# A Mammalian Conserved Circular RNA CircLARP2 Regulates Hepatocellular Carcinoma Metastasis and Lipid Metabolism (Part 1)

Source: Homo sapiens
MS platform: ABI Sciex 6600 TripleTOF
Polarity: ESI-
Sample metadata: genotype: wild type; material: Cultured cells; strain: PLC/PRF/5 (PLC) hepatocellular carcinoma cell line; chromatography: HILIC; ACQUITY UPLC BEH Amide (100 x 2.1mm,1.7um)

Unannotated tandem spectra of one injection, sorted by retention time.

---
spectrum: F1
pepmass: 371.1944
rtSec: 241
mz_array: [59.0119,74.0271,87.0529,88.0402,129.0656,169.1025,190.0336,192.0476,193.0517,199.1772]
intensity_array: [33,33,33,33,33,33,33,100,33,33]

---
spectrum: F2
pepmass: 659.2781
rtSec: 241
mz_array: [283.2578,315.0450,347.8823,393.0096,599.3204,601.3172,601.3516,613.3330,640.2715,659.2723]
intensity_array: [6,6,6,6,100,24,12,12,24,12]

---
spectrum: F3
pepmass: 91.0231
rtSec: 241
mz_array: [41.0051]
intensity_array: [100]

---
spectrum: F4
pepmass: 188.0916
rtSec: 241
mz_array: [41.9981,42.9975,43.0159,57.0361,58.0294,61.9877,65.0129,72.0481,115.0215,116.0258]
intensity_array: [26,26,13,13,52,13,13,13,65,100]

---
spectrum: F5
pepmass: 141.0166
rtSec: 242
mz_array: [59.0140]
intensity_array: [100]

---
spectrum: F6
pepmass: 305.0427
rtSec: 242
mz_array: [59.0140,61.9888,84.0507,89.0106,91.0250,94.9255,153.0711,188.0436,192.0475,220.0639]
intensity_array: [43,71,28,14,100,28,28,14,14,43]

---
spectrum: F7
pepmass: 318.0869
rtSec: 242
mz_array: [61.9855,74.0234,89.0225,91.0210,92.9291,94.9214,115.0230,187.0468,192.0456,217.0559]
intensity_array: [12,12,25,25,25,12,100,50,25,37]

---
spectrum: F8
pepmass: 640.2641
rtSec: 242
mz_array: [152.9946,241.0157,259.2512,303.2337,315.0399,566.3105,599.3134,610.2361,619.2839,620.2914]
intensity_array: [3,7,3,23,5,3,9,7,100,9]

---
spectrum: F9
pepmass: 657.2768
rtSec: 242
mz_array: [78.9594,283.2672,315.0449,334.7936,597.2993,599.3134,600.3079,619.2804,619.3259,640.2394]
intensity_array: [2,2,2,2,17,100,7,20,5,5]

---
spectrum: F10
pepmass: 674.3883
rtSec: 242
mz_array: [236.0829,241.0092,419.2592,597.3062,597.3267,599.3306,600.2941,600.3148,619.2699,657.2570]
intensity_array: [7,7,7,22,15,100,22,45,15,15]

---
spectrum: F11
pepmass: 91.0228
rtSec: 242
mz_array: [43.0159]
intensity_array: [100]

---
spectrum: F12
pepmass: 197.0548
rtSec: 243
mz_array: [59.0130,108.0259,119.0160,121.0264,160.8338,160.8463,162.8412,180.0079]
intensity_array: [25,25,25,25,25,25,100,25]

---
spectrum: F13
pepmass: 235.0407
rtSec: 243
mz_array: [43.0012,74.0271,75.0108,79.9602,80.9647,82.0303,87.0581,100.0051,106.9813,115.0216]
intensity_array: [67,67,33,67,100,33,33,67,67,67]

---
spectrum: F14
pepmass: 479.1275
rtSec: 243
mz_array: [192.0515,192.0612,217.8351,220.0556,236.0765,283.2556]
intensity_array: [100,25,25,25,75,25]

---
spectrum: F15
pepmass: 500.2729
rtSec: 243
mz_array: [172.0682,184.0706,185.0575,192.0515,236.0722,236.0852,456.2739,470.2551,470.2733,471.2520]
intensity_array: [50,25,75,25,25,25,25,100,50,25]

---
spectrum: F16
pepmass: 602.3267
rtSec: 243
mz_array: [152.9964,220.0702,242.0160,284.2521,572.2347,602.3239]
intensity_array: [9,9,9,9,9,100]

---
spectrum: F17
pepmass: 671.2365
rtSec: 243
mz_array: [152.9947,241.0137,417.2363,597.2927,598.3096,602.2929,602.3205,602.3515]
intensity_array: [10,10,10,100,19,29,19,10]

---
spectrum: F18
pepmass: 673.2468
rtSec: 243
mz_array: [153.0034,597.3202,599.3240,600.3392,602.3308]
intensity_array: [10,100,85,10,30]

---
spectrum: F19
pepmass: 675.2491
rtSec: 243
mz_array: [597.2618,597.2893,599.2621,599.3137,601.3380,640.3713]
intensity_array: [10,19,10,100,10,10]

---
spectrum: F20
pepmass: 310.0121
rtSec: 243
mz_array: [59.0151,89.0279,91.0264,91.0317,100.0402,162.0460,192.0496]
intensity_array: [6,19,19,6,6,6,100]

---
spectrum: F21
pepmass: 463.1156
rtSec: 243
mz_array: [59.0130,91.0264,154.0567,192.0515,220.0515,220.0640,242.0466]
intensity_array: [20,100,20,60,20,60,20]

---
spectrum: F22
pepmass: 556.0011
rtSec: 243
mz_array: [220.0619,512.2776,535.9717]
intensity_array: [100,100,50]

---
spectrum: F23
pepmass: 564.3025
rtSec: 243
mz_array: [130.0829,144.0769,168.8504,174.0906,258.1169,534.3010,535.2758,535.3148,546.2875,564.3096]
intensity_array: [6,12,6,6,12,100,12,6,17,76]

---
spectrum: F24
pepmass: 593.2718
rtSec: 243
mz_array: [152.9947,236.0744,241.0159,258.1101,413.2049,534.2847,564.2695,564.2963,564.3229,593.2781]
intensity_array: [9,9,19,9,19,37,19,28,19,100]

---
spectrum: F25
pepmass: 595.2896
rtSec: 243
mz_array: [152.9930,241.0072,241.0224,279.2261,315.0401,315.0575,415.2210,564.3096,593.2850,595.2820]
intensity_array: [9,4,3,7,7,3,5,3,4,100]

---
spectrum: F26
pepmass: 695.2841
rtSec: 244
mz_array: [595.3952,597.2927,598.3028,617.2543,621.3000,695.2853]
intensity_array: [7,100,7,7,7,7]

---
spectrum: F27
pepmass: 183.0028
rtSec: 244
mz_array: [109.0183]
intensity_array: [100]

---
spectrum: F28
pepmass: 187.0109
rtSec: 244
mz_array: [43.0002,43.0159,71.0142,89.0252,115.0200]
intensity_array: [15,5,4,26,100]

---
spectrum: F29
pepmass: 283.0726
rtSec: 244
mz_array: [43.0021,61.9888,89.0225,115.0230,121.0248,151.0318,187.0430]
intensity_array: [11,68,23,100,6,6,17]

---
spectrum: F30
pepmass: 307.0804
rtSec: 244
mz_array: [61.9888,89.0252,164.0177,185.0498,187.1065,283.2697]
intensity_array: [50,100,50,50,50,50]

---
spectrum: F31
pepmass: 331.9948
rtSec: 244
mz_array: [74.0246,91.0223,143.1154,158.0393,185.0574]
intensity_array: [25,100,25,25,75]

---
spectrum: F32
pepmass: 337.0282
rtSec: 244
mz_array: [59.0151,71.0130,89.0265,91.0143,108.9010,116.0395,141.0136,159.0425,175.0373,192.0495]
intensity_array: [100,20,40,20,40,20,40,40,20,80]

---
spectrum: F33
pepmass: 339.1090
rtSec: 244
mz_array: [59.0129,71.0154,89.0212,111.0360,141.0169,159.0407,177.0620,183.1129,192.0514,219.0707]
intensity_array: [47,32,16,16,16,32,100,32,32,16]

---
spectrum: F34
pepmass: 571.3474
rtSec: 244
mz_array: [78.9569,152.9964,241.0180,255.2375,315.0499,315.0674,391.2149,391.2400,527.3307,571.3475]
intensity_array: [40,100,80,100,100,40,80,40,60,78]

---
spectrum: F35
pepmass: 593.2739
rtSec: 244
mz_array: [152.9911,241.0093,277.2080,315.0424,405.2458,413.2019,571.2770,571.3005,585.3030,585.3506]
intensity_array: [14,14,14,14,14,14,14,14,100,14]

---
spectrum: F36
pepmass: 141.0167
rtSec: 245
mz_array: [58.8350,59.0151]
intensity_array: [3,100]

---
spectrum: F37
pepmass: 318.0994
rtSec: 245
mz_array: [59.0162,89.0225,91.0250,100.0402,115.0170,119.0405,157.0305,187.0392,190.0336,217.0498]
intensity_array: [5,100,7,9,9,7,7,50,7,9]

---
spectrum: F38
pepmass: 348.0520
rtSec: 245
mz_array: [84.0456,89.0053,89.0265,91.0250,157.0235,187.0373,192.0475,217.0539,220.0639,236.0786]
intensity_array: [8,4,8,100,4,8,53,8,8,8]

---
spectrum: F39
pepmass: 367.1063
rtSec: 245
mz_array: [59.0151,89.0265,115.0200,147.0435,156.9883,157.0340,164.0717,171.1423,187.0334]
intensity_array: [100,75,25,25,25,25,50,25,50]

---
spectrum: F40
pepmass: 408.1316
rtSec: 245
mz_array: [85.0119,89.0172,108.8966,147.0487,164.0627,169.0257,187.0469,217.0477,307.0751,318.0900]
intensity_array: [50,50,50,50,50,50,100,100,100,50]

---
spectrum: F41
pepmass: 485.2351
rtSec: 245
mz_array: [113.0723,130.0588,184.0667,194.1211,252.1066,270.1370,287.1352,298.1462,352.0988,455.2178]
intensity_array: [50,100,50,50,50,50,50,100,50,100]

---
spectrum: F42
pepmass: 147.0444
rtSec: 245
mz_array: [41.0033]
intensity_array: [100]

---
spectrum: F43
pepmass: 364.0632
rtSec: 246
mz_array: [59.0119,132.0148,156.9989,164.0700,192.0496,206.0514,236.0766]
intensity_array: [20,30,20,20,100,10,20]

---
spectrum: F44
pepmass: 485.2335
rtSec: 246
mz_array: [89.0252,100.0416,119.0360,147.0436,164.0718,184.0725,194.1310,280.1402,298.1464,455.2300]
intensity_array: [6,9,15,12,100,6,6,12,12,12]

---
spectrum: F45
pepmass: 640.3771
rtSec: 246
mz_array: [113.0335,164.0736,270.1348,298.1537,455.1971,566.3242]
intensity_array: [100,100,100,100,100,100]

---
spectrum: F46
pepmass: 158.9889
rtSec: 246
mz_array: [59.0140,61.0202]
intensity_array: [100,3]

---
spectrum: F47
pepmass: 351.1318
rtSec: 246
mz_array: [72.0100,89.0226,103.0576,147.0470,164.0700]
intensity_array: [4,3,10,28,100]

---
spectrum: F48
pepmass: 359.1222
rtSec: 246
mz_array: [59.0119,72.0064,74.0247,89.0199,103.0519,143.1121,147.0453,164.0736,169.0952,187.1085]
intensity_array: [6,6,3,3,12,3,33,100,6,15]

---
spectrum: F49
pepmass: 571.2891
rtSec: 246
mz_array: [100.0374,119.0344,147.0470,152.9964,164.0700,165.0794,241.0094,255.2376,315.0526,571.2941]
intensity_array: [7,5,34,12,96,6,6,15,8,100]

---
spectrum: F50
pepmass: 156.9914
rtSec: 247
mz_array: [59.0151]
intensity_array: [100]

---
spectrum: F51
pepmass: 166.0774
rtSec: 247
mz_array: [59.0140,105.0699]
intensity_array: [100,4]

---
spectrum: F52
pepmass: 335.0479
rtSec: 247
mz_array: [89.0225,100.0387,101.0207,119.0312,132.0163,147.0418,164.0698,192.0475]
intensity_array: [100,2,2,3,12,7,10,2]

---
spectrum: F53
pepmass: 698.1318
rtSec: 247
mz_array: [89.0265,103.0546,116.0515,147.0418,159.0973,164.0698,203.0788,241.0353,292.0585,367.1074]
intensity_array: [12,2,7,12,7,100,59,7,49,9]

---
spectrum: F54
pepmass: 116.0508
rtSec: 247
mz_array: [116.0485]
intensity_array: [100]

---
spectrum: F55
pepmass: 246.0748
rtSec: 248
mz_array: [44.9975,59.0151,72.0075,85.0106,91.0518,91.0611,103.0560,146.0518,147.0435,164.0716]
intensity_array: [3,3,18,9,3,3,91,3,100,37]

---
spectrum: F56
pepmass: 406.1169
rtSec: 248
mz_array: [72.0087,74.0222,103.0532,116.0500,142.0667,147.0452,159.0885,164.0698,203.0828,241.0397]
intensity_array: [3,3,4,11,3,19,8,100,61,15]

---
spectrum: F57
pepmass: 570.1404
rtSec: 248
mz_array: [147.0469,164.0698,165.0739,203.0788,241.0375,367.1101]
intensity_array: [8,100,2,20,2,19]

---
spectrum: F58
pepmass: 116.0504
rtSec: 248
mz_array: [115.0425,116.0485]
intensity_array: [25,100]

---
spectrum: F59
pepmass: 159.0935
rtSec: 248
mz_array: [59.0140,61.0157]
intensity_array: [100,5]

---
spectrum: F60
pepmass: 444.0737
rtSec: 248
mz_array: [119.0358,130.0635,164.0734,203.0788,241.0374,242.0354]
intensity_array: [3,6,3,24,100,2]

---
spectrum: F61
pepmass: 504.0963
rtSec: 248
mz_array: [116.0515,147.0452,164.0698,203.0828,204.0852,241.0374,242.0464,262.0482,406.1201,444.0623]
intensity_array: [4,3,100,53,3,95,3,3,9,3]

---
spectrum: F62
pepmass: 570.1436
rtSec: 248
mz_array: [147.0486,164.0698,165.0738,203.0868,241.0352,367.1019,368.1041]
intensity_array: [3,100,3,7,10,20,2]

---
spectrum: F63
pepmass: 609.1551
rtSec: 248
mz_array: [147.0366,147.0434,164.0698,203.0868,241.0396,367.1019,406.0861,406.1201,444.0652]
intensity_array: [3,3,100,29,26,28,4,30,5]

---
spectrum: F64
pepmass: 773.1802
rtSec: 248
mz_array: [164.0698,203.0788,241.0374,367.1046,368.1149,406.1087]
intensity_array: [56,3,2,100,4,4]

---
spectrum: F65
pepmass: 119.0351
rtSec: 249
mz_array: [59.0183]
intensity_array: [100]

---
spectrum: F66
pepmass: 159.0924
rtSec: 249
mz_array: [59.0140,61.0179]
intensity_array: [100,8]

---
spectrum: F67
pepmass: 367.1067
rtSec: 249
mz_array: [72.0087,103.0546,147.0468,164.0716]
intensity_array: [5,5,30,100]

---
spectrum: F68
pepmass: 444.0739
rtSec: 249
mz_array: [129.0575,130.0651,164.0716,203.0828,241.0374,242.0398]
intensity_array: [3,7,3,10,100,2]

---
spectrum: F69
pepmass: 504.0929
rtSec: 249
mz_array: [130.0667,147.0468,164.0716,203.0828,241.0396,242.0376,406.1087]
intensity_array: [2,4,84,49,100,3,12]

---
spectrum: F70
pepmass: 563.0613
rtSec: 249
mz_array: [147.0452,164.0716,165.0810,203.0808,241.0374,262.0482,367.1073]
intensity_array: [3,100,2,10,11,8,15]

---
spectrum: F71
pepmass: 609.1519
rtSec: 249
mz_array: [72.0099,147.0468,164.0698,165.0738,203.0808,241.0396,262.0459,367.0992,406.1201,444.0652]
intensity_array: [2,2,100,2,31,19,3,22,31,4]

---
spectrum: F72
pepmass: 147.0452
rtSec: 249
mz_array: [77.0433]
intensity_array: [100]

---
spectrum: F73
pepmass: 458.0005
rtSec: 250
mz_array: [59.0140,119.0390,147.0453,164.0717,262.0484]
intensity_array: [7,2,13,100,4]

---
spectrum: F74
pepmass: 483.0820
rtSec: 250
mz_array: [89.0199,130.0669,147.0419,164.0699,241.0377,242.0444,262.0461]
intensity_array: [2,2,3,86,100,2,4]

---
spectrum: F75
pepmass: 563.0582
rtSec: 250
mz_array: [164.0717,241.0420,262.0507,367.1023]
intensity_array: [100,8,9,10]

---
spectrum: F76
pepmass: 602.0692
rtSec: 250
mz_array: [156.9918,164.0699,203.0810,241.0355,262.0416,301.0527,339.0106,367.1049,406.1120,444.0745]
intensity_array: [4,100,28,80,19,10,6,15,31,40]

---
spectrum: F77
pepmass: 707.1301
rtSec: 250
mz_array: [164.0735,203.0810,241.0398,262.0507,301.0478,339.0157,367.0995,406.1148,444.0745,445.0730]
intensity_array: [69,51,78,14,5,8,60,100,89,8]

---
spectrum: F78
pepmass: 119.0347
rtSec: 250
mz_array: [59.0162]
intensity_array: [100]

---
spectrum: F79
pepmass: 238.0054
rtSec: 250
mz_array: [42.0036,55.0189,70.0312,72.0111,98.0224,98.0308,99.0071,103.0533,147.0453,164.0699]
intensity_array: [4,8,17,21,4,4,4,71,100,42]

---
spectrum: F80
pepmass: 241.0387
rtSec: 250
mz_array: [59.0151,61.0169,72.0087,103.0533,129.0576,130.0669,147.0453,148.0438,157.0728,241.0420]
intensity_array: [17,3,3,7,16,100,13,7,10,16]

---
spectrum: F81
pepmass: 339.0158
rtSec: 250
mz_array: [129.0576,130.0653,130.0877,147.0436,157.0781,164.0699,241.0420]
intensity_array: [9,23,13,18,3,29,100]

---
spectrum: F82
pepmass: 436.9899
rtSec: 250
mz_array: [59.0129,89.0239,100.0430,101.0292,119.0344,130.0877,141.0186,164.0699,241.0398,242.0400]
intensity_array: [5,3,3,9,5,50,5,6,100,5]

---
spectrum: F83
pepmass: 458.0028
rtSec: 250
mz_array: [59.0119,147.0453,156.9901,164.0717,165.0704,262.0484]
intensity_array: [4,7,4,100,3,5]

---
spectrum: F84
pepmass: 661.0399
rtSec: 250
mz_array: [147.0419,156.9953,164.0699,262.0484,367.1103]
intensity_array: [2,4,100,32,32]

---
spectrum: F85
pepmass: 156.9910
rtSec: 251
mz_array: [59.0150]
intensity_array: [100]

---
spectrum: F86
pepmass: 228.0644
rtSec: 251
mz_array: [59.0150,130.0859]
intensity_array: [7,100]

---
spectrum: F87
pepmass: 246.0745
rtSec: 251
mz_array: [59.0172,72.0110,85.0092,87.0462,103.0574,130.0875,147.0468,164.0697]
intensity_array: [4,11,2,2,14,100,32,15]

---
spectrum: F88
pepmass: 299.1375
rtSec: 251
mz_array: [130.0875]
intensity_array: [100]

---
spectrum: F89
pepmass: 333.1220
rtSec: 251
mz_array: [72.0075,103.0560,130.0875,147.0451,164.0697]
intensity_array: [9,10,63,45,100]

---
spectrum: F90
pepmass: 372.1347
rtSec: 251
mz_array: [74.0270,116.0470,130.0859,142.0666,147.0417,159.0937,164.0679,186.0545,203.0807,241.0374]
intensity_array: [9,24,82,14,7,17,36,3,100,32]

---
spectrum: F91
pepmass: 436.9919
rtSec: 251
mz_array: [59.0129,116.0470,130.0875,141.0168,142.0632,156.9899,159.0919,164.0806,203.0807,241.0396]
intensity_array: [4,3,21,4,2,3,3,3,16,100]

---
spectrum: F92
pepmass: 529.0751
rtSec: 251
mz_array: [130.0859,147.0502,164.0715,228.0644,241.0396,262.0390,333.1243]
intensity_array: [55,3,100,9,7,3,20]

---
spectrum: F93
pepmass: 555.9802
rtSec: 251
mz_array: [59.0129,130.0875,156.9864,164.0715,262.0458,333.1217]
intensity_array: [11,6,21,100,48,7]

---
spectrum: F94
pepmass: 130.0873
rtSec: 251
mz_array: [45.0003,66.0423,68.0476,82.0709,84.0867,88.0401,130.0891]
intensity_array: [75,75,25,50,50,50,100]

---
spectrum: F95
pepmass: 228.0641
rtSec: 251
mz_array: [59.0150,130.0875]
intensity_array: [3,100]

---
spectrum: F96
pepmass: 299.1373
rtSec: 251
mz_array: [103.0560,130.0875,147.0451,164.0733]
intensity_array: [2,100,5,4]

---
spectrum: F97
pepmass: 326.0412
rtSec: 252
mz_array: [59.0129,130.0859]
intensity_array: [7,100]

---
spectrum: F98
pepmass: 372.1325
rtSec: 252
mz_array: [74.0234,116.0500,130.0635,130.0859,142.0649,159.0902,186.0526,203.0827,241.0374]
intensity_array: [4,19,3,100,6,15,2,79,28]

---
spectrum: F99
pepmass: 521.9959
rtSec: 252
mz_array: [59.0161,130.0875,156.9899,228.0623,241.0352]
intensity_array: [9,100,32,77,9]

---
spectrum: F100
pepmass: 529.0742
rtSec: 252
mz_array: [130.0859,147.0451,156.9881,164.0715,165.0738,228.0580,262.0436,333.1217]
intensity_array: [70,3,4,100,2,25,4,26]

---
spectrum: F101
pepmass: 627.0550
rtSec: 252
mz_array: [59.0161,130.0843,147.0434,156.9934,164.0715,165.0738,228.0644,262.0458,333.1217,334.1278]
intensity_array: [2,44,2,7,83,3,47,35,100,4]

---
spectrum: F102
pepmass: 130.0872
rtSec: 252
mz_array: [44.9984,66.0343,68.0546,72.0123,82.0697,84.0868,88.0415,130.0909]
intensity_array: [100,50,12,12,50,25,38,77]

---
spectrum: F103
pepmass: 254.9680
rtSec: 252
mz_array: [59.0129]
intensity_array: [100]

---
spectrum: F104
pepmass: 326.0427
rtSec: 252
mz_array: [59.0140,130.0877]
intensity_array: [7,100]

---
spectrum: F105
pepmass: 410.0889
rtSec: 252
mz_array: [130.0861,241.0398]
intensity_array: [62,100]

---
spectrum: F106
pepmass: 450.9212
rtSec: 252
mz_array: [59.0140,156.9900,241.0376]
intensity_array: [61,100,7]

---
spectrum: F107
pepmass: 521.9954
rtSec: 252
mz_array: [59.0129,130.0861,156.9918,228.0625]
intensity_array: [9,100,34,64]

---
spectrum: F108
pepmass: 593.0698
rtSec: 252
mz_array: [130.0861,156.9883,228.0646,299.1370,300.1439]
intensity_array: [87,8,60,100,2]

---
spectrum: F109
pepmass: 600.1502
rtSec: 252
mz_array: [130.0877,131.0912,147.0418,156.9883,164.0699,228.0646,262.0461,299.1370,300.1464,333.1220]
intensity_array: [100,2,2,2,80,33,5,68,3,44]

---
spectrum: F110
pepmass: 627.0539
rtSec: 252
mz_array: [59.0151,130.0861,156.9953,164.0717,165.0721,228.0603,262.0506,299.1370,333.1220,334.1230]
intensity_array: [2,35,5,63,3,48,28,16,100,5]

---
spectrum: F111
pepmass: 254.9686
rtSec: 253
mz_array: [59.0140]
intensity_array: [100]

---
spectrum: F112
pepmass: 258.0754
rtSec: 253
mz_array: [43.0205,59.0162,60.0178,89.0252,130.0893]
intensity_array: [7,38,5,100,41]

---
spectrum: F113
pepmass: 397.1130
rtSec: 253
mz_array: [130.0861]
intensity_array: [100]

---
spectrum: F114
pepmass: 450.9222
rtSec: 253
mz_array: [59.0151,130.0861,156.9918,228.0710]
intensity_array: [62,36,100,3]

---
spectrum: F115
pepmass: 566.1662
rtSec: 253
mz_array: [130.0877,156.9918,228.0688,299.1394]
intensity_array: [100,17,8,79]

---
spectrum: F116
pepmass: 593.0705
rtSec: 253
mz_array: [130.0893,156.9900,228.0603,299.1394,300.1391]
intensity_array: [68,7,69,100,3]

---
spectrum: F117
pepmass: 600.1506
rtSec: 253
mz_array: [130.0861,131.0896,147.0452,164.0699,228.0646,262.0461,299.1370,300.1366,333.1220,334.1255]
intensity_array: [97,2,2,59,54,3,100,3,58,5]

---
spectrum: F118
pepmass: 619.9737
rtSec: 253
mz_array: [59.0129,130.0845,156.9883,164.0717,228.0646,229.0652,299.1345,326.0356,333.1169]
intensity_array: [4,23,28,2,100,3,6,6,5]
